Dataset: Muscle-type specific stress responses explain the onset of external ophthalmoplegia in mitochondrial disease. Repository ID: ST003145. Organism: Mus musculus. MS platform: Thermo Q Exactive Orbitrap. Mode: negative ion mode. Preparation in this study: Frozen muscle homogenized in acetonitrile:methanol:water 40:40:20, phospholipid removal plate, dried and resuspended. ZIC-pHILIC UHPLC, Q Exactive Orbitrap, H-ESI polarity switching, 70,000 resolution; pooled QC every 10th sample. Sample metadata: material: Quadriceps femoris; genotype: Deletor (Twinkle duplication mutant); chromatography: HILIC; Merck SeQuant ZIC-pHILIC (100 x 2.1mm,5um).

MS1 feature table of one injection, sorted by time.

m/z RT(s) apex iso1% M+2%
60.980 694 8.6e6 - -
230.991 694 2.4e6 - -
96.944 694 1.0e6 - -
189.052 694 6.8e5 - -
72.993 694 5.5e5 - -
194.874 694 4.2e5 - -
585.166 694 2.7e5 - -
61.006 695 8.4e6 - -
275.022 695 8.9e5 - -
60.980 696 8.3e6 - -
168.991 697 1.6e6 - -
61.006 699 8.5e6 - -
71.014 699 2.8e6 - -
158.926 699 9.6e5 - -
542.992 700 5.0e5 - -
512.823 700 4.2e5 - -
194.956 701 8.1e5 - -
266.968 701 4.9e5 - -
101.025 701 3.5e5 - -
114.056 701 2.6e5 - -
96.973 702 1.1e6 - -
179.056 703 4.6e6 - -
75.009 703 5.0e5 - -
61.006 705 7.5e6 - -
136.950 705 5.3e5 - -
277.033 705 4.7e5 - -
115.040 705 2.1e5 - -
60.981 706 8.2e6 - -
61.006 706 6.8e6 - -
60.990 706 2.2e6 - -
96.945 706 6.9e5 - -
101.061 706 4.1e5 - -
565.049 707 6.0e5 - -
254.913 707 5.4e5 - -
62.013 707 4.4e5 - -
89.003 708 4.6e5 - -
135.030 709 1.7e6 - -
207.015 709 8.1e5 - -
655.983 713 1.4e6 - -
59.985 713 3.9e5 - -
124.007 713 3.3e5 - -
152.986 714 3.8e5 - -
180.522 715 7.3e6 15 -
558.006 715 3.0e6 - -
725.111 715 1.6e6 - -
753.964 715 6.5e5 - -
282.085 715 4.6e5 - -
135.066 715 3.2e5 - -
256.236 715 2.2e5 - -
301.081 716 5.2e5 - -
203.104 718 9.4e5 - -
60.022 718 3.7e5 - -
61.006 720 8.3e6 - -
356.999 722 4.3e5 - -
259.022 723 8.7e5 - -
91.022 723 5.3e5 - -
394.985 723 3.2e5 - -
151.038 726 4.5e5 - -
285.073 726 4.2e5 - -
392.982 726 3.5e5 - -
303.084 727 3.1e6 - -
157.124 727 5.3e5 - -
114.056 727 2.9e5 - -
101.025 727 2.8e5 - -
401.061 728 1.3e6 - -
59.014 729 3.1e6 - -
62.013 729 3.2e5 - -
154.062 732 8.3e5 - -
611.146 732 4.7e5 - -
101.061 732 4.2e5 - -
89.003 732 3.4e5 - -
305.069 732 3.1e5 - -
154.975 736 5.7e5 - -
121.030 738 7.9e5 - -
166.054 738 3.8e5 - -
89.048 738 3.1e5 - -
84.009 739 2.0e6 - -
256.236 739 4.3e5 - -
209.031 741 1.4e6 - -
254.981 741 3.0e5 - -
165.041 744 6.7e5 - -
61.007 745 3.5e6 - -
60.998 745 2.1e6 - -
168.981 746 5.4e5 - -
101.061 746 3.3e5 - -
89.047 747 4.1e5 - -
283.264 749 5.5e5 - -
205.036 751 3.8e5 - -
61.044 752 9.4e5 - -
247.057 752 4.2e5 - -
135.066 753 3.0e5 - -
101.025 754 3.6e5 - -
115.040 754 3.2e5 - -
59.014 755 3.0e6 - -
167.504 755 6.0e5 - -
88.041 757 1.3e6 - -
89.022 757 5.5e5 - -
59.985 757 3.9e5 - -
88.988 758 1.2e6 - -
60.011 758 3.8e5 - -
336.016 759 2.9e6 - -
80.965 759 5.5e5 - -
136.950 760 2.3e5 - -
138.971 761 3.6e5 - -
96.961 764 7.3e6 - -
89.003 764 4.2e5 - -
196.923 765 9.2e5 - -
103.015 765 5.5e5 - -
194.928 767 7.3e6 - -
98.956 767 6.4e5 - -
85.030 767 5.7e5 - -
96.970 769 7.5e6 - -
173.009 769 6.1e6 7 -
129.020 770 2.3e6 - -
288.987 771 3.1e5 - -
111.009 772 3.9e5 - -
103.041 772 3.8e5 - -
209.031 773 2.6e5 - -
89.002 774 4.3e5 - -
89.047 774 4.2e5 - -
60.981 776 5.0e6 - -
62.013 777 3.8e5 - -
61.006 778 6.4e6 - -
176.936 778 3.6e5 - -
101.025 778 3.2e5 - -
96.970 779 6.9e6 - -
230.530 779 4.2e5 - -
157.124 780 5.0e5 - -
61.005 782 7.5e6 - -
60.980 782 7.1e6 - -
283.264 785 5.7e5 - -
256.237 785 3.9e5 - -
135.066 785 2.6e5 - -
96.970 789 7.0e6 - -
85.030 789 2.8e5 - -
114.056 790 3.5e5 - -
154.966 791 2.6e5 - -
59.997 797 4.5e5 - -
74.025 798 3.4e5 - -
442.018 799 5.5e5 - -
101.061 799 2.9e5 - -
59.014 804 2.8e6 - -
61.005 807 8.3e6 - -
96.970 809 5.5e6 - -
115.040 809 3.5e5 - -
143.108 811 3.3e5 - -
60.930 813 4.5e5 - -
60.990 814 3.2e6 - -
78.959 815 6.9e5 - -
85.030 815 3.0e5 - -
101.025 816 4.1e5 - -
129.020 817 5.9e5 - -
135.066 818 3.0e5 - -
60.988 821 2.0e6 - -
61.011 821 4.9e5 - -
62.013 824 3.3e5 - -
60.981 826 4.3e6 - -
114.056 826 2.4e5 - -
103.041 827 3.0e5 - -
96.970 829 5.0e6 - -
347.040 829 2.8e5 - -
61.006 830 5.0e6 - -
101.061 831 4.2e5 - -
89.028 831 3.3e5 - -
59.025 834 6.5e5 - -
256.237 834 3.8e5 - -
96.970 836 4.6e6 - -
131.083 836 7.9e5 - -
283.264 836 3.5e5 - -
129.056 842 4.3e5 - -
62.013 846 3.5e5 - -
163.061 846 1.9e5 - -
61.005 847 8.5e6 - -
135.066 848 2.5e5 - -
347.040 850 2.4e5 - -
101.061 853 3.2e5 - -
114.056 853 2.7e5 - -
60.981 854 5.9e6 - -
94.993 860 3.5e5 - -
96.970 861 3.9e6 - -
91.022 862 4.8e5 - -
61.006 863 4.8e6 - -
60.989 866 3.2e6 - -
115.040 866 2.5e5 - -
143.108 867 3.5e5 - -
101.061 872 3.5e5 - -
61.005 873 4.1e6 - -
62.013 873 3.4e5 - -
136.950 874 4.9e5 - -
103.041 874 2.8e5 - -
89.003 875 3.1e5 - -
59.025 883 5.6e5 - -
114.056 883 2.5e5 - -
60.981 891 6.0e6 - -
145.098 897 3.0e6 - -
112.938 900 4.6e5 - -
145.098 903 5.2e6 8 -
133.014 904 2.7e5 - -
96.970 906 3.1e6 - -
237.125 906 2.9e5 - -
